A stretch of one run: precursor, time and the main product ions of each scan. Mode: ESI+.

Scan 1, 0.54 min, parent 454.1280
DOMINANT, over 60%: 120.0804 166.0852 | MINOR, 5 to 25%: 121.0826 131.0470 149.0595 167.0860 186.0214 214.0172 243.0449 289.0469 | TRACE, up to 5%: 103.0545 136.0771 140.0136 158.0234 215.0473 244.0463

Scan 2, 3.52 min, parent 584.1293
DOMINANT, over 60%: 569.1254 | MAJOR, 25 to 60%: 355.0809 379.0814 391.0809 399.0357 409.0908 411.0390 427.1003 429.0504 441.0478 459.0615 471.0583 483.0605 497.1040 511.1223 551.1156 | MINOR, 5 to 25%: 325.0682 337.0713 467.0925 501.0691 527.1168 543.0822

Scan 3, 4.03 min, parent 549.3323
DOMINANT, over 60%: 187.1435 | MINOR, 5 to 25%: 86.0961 129.1030 141.1008 142.1236 143.1112 155.0808 159.0915 169.0957 173.1300 186.1230 187.1060 188.1450 215.1364 226.1196 282.1807 284.1179 299.2146 311.2104 319.1631 339.1993 452.2894

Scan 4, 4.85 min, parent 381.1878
DOMINANT, over 60%: 381.1872 | MINOR, 5 to 25%: 137.0577 177.0093

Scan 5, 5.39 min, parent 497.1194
DOMINANT, over 60%: 177.0545 | MAJOR, 25 to 60%: 145.0285 | MINOR, 5 to 25%: 117.0315 146.0291 149.0605 178.0570 269.0301 274.1415 279.0151 283.0475 287.0399 293.0358 296.1470 311.0376 318.1324 329.0521 | TRACE, up to 5%: 109.0255 144.9895 201.0052 261.0120 268.0282

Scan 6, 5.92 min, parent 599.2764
DOMINANT, over 60%: 310.1407 | MAJOR, 25 to 60%: 514.1871 | MINOR, 5 to 25%: 121.0647 164.0711 201.0916 229.0854 311.1432 323.1263 349.1068 350.1113 462.1907 515.1933 | TRACE, up to 5%: 135.0446 161.0587 169.0644 227.0686 312.1488 321.1139 331.0975 377.1017 486.1946 516.1909

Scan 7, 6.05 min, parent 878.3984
DOMINANT, over 60%: 308.1253 | MINOR, 5 to 25%: 309.1286 326.1357 456.6902 | TRACE, up to 5%: 327.1388 447.6852 457.1918 590.2535 593.2617

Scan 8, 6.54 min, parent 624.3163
DOMINANT, over 60%: 312.1592 | MAJOR, 25 to 60%: 227.0697 | MINOR, 5 to 25%: 112.0753 169.0642 199.0744 228.0728 313.1624 622.0290 | TRACE, up to 5%: 197.0591 314.1656

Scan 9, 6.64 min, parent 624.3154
DOMINANT, over 60%: 622.0291 | MINOR, 5 to 25%: 227.0691 312.1591 540.0065 | TRACE, up to 5%: 112.0748 313.1637 475.9939 477.9907 558.0172

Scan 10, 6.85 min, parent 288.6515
DOMINANT, over 60%: 201.0539 | MAJOR, 25 to 60%: 135.0431 143.0485 | MINOR, 5 to 25%: 115.0522 136.9273 151.1008 154.9393 159.0441 171.0459 172.9518 173.0612 184.0700 190.9624 202.0576 228.9787 256.0088 286.1396 | TRACE, up to 5%: 95.0840 124.9984 136.0452 172.0453 274.0126

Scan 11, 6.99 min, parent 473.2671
DOMINANT, over 60%: 433.2310 | MAJOR, 25 to 60%: 313.2726 | MINOR, 5 to 25%: 120.9658 194.9941 210.9684 228.9734 246.9894 308.9437 415.2256 416.2321 434.2390 449.1993 467.2077 | TRACE, up to 5%: 109.0998 172.9518 176.9910 393.2567

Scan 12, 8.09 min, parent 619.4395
DOMINANT, over 60%: 619.4394 | MAJOR, 25 to 60%: 540.0045 | MINOR, 5 to 25%: 455.9874 475.9938 477.9898 558.0162 | TRACE, up to 5%: 287.9464 289.9442 311.9488 331.9565 349.9628 351.9604 353.9528 373.9636 393.9708 395.9625 411.9778 413.9742 415.9745 457.9801 541.0047 559.0208

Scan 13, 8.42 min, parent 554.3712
DOMINANT, over 60%: 554.3704 | MINOR, 5 to 25%: 117.0918 389.2476 551.3713 551.6290

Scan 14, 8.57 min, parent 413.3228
DOMINANT, over 60%: 135.0432 | MAJOR, 25 to 60%: 413.3238 | MINOR, 5 to 25%: 131.0491 136.0469 161.0569 175.0746 337.2049 339.1956 | TRACE, up to 5%: 103.0564 121.1053 123.0427 128.1054 133.0642 145.0629 149.0556 157.0657 173.0564 185.0611 290.2446 311.1975 340.1942 411.2710

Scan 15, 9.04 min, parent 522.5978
DOMINANT, over 60%: 522.5986 | MINOR, 5 to 25%: 184.0730 | TRACE, up to 5%: 104.1069

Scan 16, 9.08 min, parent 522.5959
DOMINANT, over 60%: 522.5958 | MINOR, 5 to 25%: 184.0737 | TRACE, up to 5%: 104.1069

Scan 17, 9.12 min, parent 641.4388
DOMINANT, over 60%: 641.4372 | MINOR, 5 to 25%: 505.3368 | TRACE, up to 5%: 447.2986 563.3751

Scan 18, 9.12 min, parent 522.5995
DOMINANT, over 60%: 522.5966 | MINOR, 5 to 25%: 184.0715

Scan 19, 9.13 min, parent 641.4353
DOMINANT, over 60%: 641.4362 | TRACE, up to 5%: 186.1208 505.3289

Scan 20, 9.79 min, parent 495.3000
DOMINANT, over 60%: 495.2995 | TRACE, up to 5%: 184.0751 270.3199

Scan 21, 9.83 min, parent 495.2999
DOMINANT, over 60%: 184.0726 242.2800

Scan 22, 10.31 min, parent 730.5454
DOMINANT, over 60%: 603.5352 | MAJOR, 25 to 60%: 604.5371 | MINOR, 5 to 25%: 183.0401 265.2516 339.2884 601.5181 602.5239 605.5428 | TRACE, up to 5%: 83.0870 95.0856 97.1014 109.1004 111.1167 121.1018 135.1161 149.1329 247.2433 337.2744 340.2926 447.2916 586.4893 727.9747

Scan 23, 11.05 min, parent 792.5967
DOMINANT, over 60%: 792.5957 | TRACE, up to 5%: 184.0773 262.2541 603.5326 604.5228 790.5287

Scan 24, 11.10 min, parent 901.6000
DOMINANT, over 60%: 901.5986 | MINOR, 5 to 25%: 87.0433 | TRACE, up to 5%: 200.1181 229.1412 287.1826 417.2456 475.2853 533.3250 591.3785 592.3993 599.5003 707.4551 765.5017 823.5395 878.5971 898.7377 899.1180

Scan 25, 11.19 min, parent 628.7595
DOMINANT, over 60%: 628.7560 | TRACE, up to 5%: 621.4178

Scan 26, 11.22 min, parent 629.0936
DOMINANT, over 60%: 629.0912 | TRACE, up to 5%: 447.2961

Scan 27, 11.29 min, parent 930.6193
DOMINANT, over 60%: 930.6190 | MINOR, 5 to 25%: 475.2884 | TRACE, up to 5%: 87.0489 157.1197 175.1334 476.2928 533.3281 591.3708 592.3733 649.4158 707.4580 762.4961 765.4994 823.5450 824.5497 881.5797 928.1444 928.6262

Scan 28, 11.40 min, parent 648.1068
DOMINANT, over 60%: 648.1061 | MINOR, 5 to 25%: 337.1039 409.2604

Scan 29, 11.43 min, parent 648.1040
DOMINANT, over 60%: 648.1036 | MINOR, 5 to 25%: 337.1012 | TRACE, up to 5%: 342.2117 438.2875

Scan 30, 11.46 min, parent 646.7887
DOMINANT, over 60%: 621.4136 632.4181 632.7482 643.7630

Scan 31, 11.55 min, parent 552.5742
DOMINANT, over 60%: 492.5500 | MAJOR, 25 to 60%: 493.5520 550.6284 | MINOR, 5 to 25%: 240.2675 254.2838 268.2963 282.3136 296.3297 494.5590 | TRACE, up to 5%: 90.9772 255.2880 492.4531

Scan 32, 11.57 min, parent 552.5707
DOMINANT, over 60%: 492.5508 | MAJOR, 25 to 60%: 493.5520 550.6280 | MINOR, 5 to 25%: 254.2837 268.3014 269.3028 282.3161 296.3323 494.5546 | TRACE, up to 5%: 255.2854

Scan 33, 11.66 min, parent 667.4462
DOMINANT, over 60%: 667.4456 | MINOR, 5 to 25%: 423.2667 651.4357 | TRACE, up to 5%: 87.0433 417.2421 481.8008 505.3280 591.3673 651.7604

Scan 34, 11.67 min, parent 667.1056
DOMINANT, over 60%: 667.1050 | MINOR, 5 to 25%: 447.2954 651.7687 652.1057 | TRACE, up to 5%: 389.2573 438.2825 452.2900 452.7960 651.4429

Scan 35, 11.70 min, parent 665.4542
DOMINANT, over 60%: 389.2471 417.2449 475.2902 651.7692 662.7525 | MAJOR, 25 to 60%: 186.1173

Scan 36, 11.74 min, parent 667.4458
DOMINANT, over 60%: 667.4502 | MINOR, 5 to 25%: 409.2707 438.2897 | TRACE, up to 5%: 409.7703 467.3085 467.8143 621.4219

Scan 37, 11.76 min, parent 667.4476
DOMINANT, over 60%: 667.4505 | TRACE, up to 5%: 351.2234

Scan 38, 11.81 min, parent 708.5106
DOMINANT, over 60%: 495.2666 551.3284 607.3918 663.4534 | MAJOR, 25 to 60%: 552.3297 608.3979 664.4607 | MINOR, 5 to 25%: 439.2011 496.2692 553.3377 609.3959 665.4622 | TRACE, up to 5%: 440.2141 496.2299 497.2728 610.3976 663.3328 705.0253 705.4653 705.8082

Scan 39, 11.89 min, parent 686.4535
DOMINANT, over 60%: 686.4510 | MINOR, 5 to 25%: 670.7753 671.1226 683.4354 684.4426 | TRACE, up to 5%: 452.2873 475.2846 481.3055 655.4347 671.4388

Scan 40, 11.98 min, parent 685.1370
DOMINANT, over 60%: 615.4984 683.4297 | MAJOR, 25 to 60%: 467.3231 475.2810 616.4935 671.1200 679.4583

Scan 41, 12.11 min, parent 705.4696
DOMINANT, over 60%: 705.4631 | MINOR, 5 to 25%: 577.5279 641.5094 | TRACE, up to 5%: 423.7758 649.4093 690.1407 690.4719

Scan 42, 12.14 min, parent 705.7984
DOMINANT, over 60%: 705.7961 | MINOR, 5 to 25%: 423.2637 452.7815 475.2837 577.5187 641.5140 | TRACE, up to 5%: 452.2776 510.3339

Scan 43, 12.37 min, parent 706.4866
DOMINANT, over 60%: 706.1451 706.4786 706.8129 | MINOR, 5 to 25%: 705.4199 705.4685 705.8002

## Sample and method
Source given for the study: food metagenome
Acquired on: maXis
Study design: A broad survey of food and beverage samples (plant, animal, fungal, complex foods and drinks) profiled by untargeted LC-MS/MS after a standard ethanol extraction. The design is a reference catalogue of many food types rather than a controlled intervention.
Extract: ethanol-water (19:1)
Setting: solid material, frozen
Material: Palm_hearts_cooked_assume_fat_not_added_in_cooking
Food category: food_source_plant
Method: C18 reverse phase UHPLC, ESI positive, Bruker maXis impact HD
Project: GFOP - Food - Beverage - Data set 1
